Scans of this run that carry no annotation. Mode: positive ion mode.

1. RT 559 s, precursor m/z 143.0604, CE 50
56.943	18
60.958	10
72.938	24
90.948	11
97.008	48
113.964	28
118.968	29
120.024	100
127.019	10
131.974	18

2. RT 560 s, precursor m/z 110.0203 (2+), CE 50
77.999	8
86.007	6
86.506	2
87.005	100
96.010	17
98.512	15
113.964	25
131.974	13

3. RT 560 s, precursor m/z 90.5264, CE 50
56.966	100
72.081	67
88.024	53

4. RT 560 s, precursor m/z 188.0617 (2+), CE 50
55.935	12
57.071	39
88.022	10
90.948	6
213.984	6
220.949	20
231.995	85
250.005	100
255.011	10
273.021	9

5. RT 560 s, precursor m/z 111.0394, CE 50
77.999	8
87.005	100
88.005	9
96.010	18
97.010	9

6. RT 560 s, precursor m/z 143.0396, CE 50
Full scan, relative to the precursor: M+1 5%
56.943	20
72.938	27
90.948	12
97.008	35
113.964	32
118.967	26
120.024	100
127.018	11
131.974	18
137.998	8

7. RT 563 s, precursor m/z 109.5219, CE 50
67.055	2
77.999	6
81.070	2
86.007	18
87.005	100
95.012	3
96.010	18

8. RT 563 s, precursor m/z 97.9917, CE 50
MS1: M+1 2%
56.966	100

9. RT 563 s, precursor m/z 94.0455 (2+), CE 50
62.024	4
71.030	100
80.035	35
82.538	21
91.543	3
94.045	2
100.025	4

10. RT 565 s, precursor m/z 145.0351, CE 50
62.930	36
103.956	5
121.966	100
122.019	11

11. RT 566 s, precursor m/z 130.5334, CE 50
74.097	2
78.998	14
88.953	5
97.008	100
120.024	25
125.961	2

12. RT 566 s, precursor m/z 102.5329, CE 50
56.966	100
60.958	3
70.013	11
79.018	76
88.024	67
97.029	4

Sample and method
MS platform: Thermo Q Exactive HF hybrid Orbitrap
Sample: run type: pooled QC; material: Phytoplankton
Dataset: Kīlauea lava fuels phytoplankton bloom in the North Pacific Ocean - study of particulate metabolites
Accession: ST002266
